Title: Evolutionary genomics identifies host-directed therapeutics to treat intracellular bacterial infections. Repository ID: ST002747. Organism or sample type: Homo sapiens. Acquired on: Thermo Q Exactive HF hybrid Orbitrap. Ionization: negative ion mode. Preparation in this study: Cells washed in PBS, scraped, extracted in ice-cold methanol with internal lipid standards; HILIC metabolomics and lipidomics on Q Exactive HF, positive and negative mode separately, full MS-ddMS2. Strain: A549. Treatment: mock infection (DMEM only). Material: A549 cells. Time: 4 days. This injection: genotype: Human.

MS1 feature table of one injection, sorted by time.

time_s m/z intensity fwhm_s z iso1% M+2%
136 87.0451 2.6e5 10 - - -
136 213.8892 1.9e5 4 - - -
136 355.9706 1.3e5 8 - - -
137 122.8939 2.5e5 9 - - -
138 255.9898 1.2e5 8 - - -
138 438.0266 1.4e5 13 - - -
138 213.0780 1.3e5 14 - - -
138 353.9702 1.1e5 6 - - -
140 189.8580 1.3e6 9 1 4 16
140 100.9336 9.9e5 2 - - -
140 171.0121 5.5e5 11 - - -
141 144.0666 1.9e5 6 - - -
142 100.9336 1.1e6 13 - - -
142 326.9512 1.1e5 5 - - -
143 116.9285 7.0e5 4 - - -
143 193.8155 3.4e5 63 - - -
143 259.8162 3.2e5 11 - - -
143 87.0088 7.1e5 25 - - -
143 316.0585 4.4e5 7 - - -
143 220.0648 1.3e5 11 - - -
143 259.0370 1.3e5 7 - - -
143 174.0153 1.0e5 3 - - -
144 463.1695 1.6e5 13 1 30 -
144 116.9285 7.4e5 64 - - -
144 103.0401 6.0e5 18 - - -
144 146.9386 5.0e5 69 - - -
144 233.0767 3.4e5 26 - - -
144 119.9469 2.4e5 8 - - -
144 185.0931 1.4e5 14 - - -
145 232.0843 6.6e5 23 1 6 -
145 406.1476 1.9e5 12 - - -
146 197.0931 7.6e5 20 1 11 -
146 158.0822 3.2e5 13 - - -
146 299.0684 1.7e5 16 - - -
146 153.1033 1.5e5 17 - - -
146 393.9195 1.3e5 14 - - -
146 221.9028 1.3e5 14 - - -
146 331.0060 1.2e5 18 - - -
146 345.0738 1.2e5 12 - - -
146 102.9487 1.0e5 33 - - -
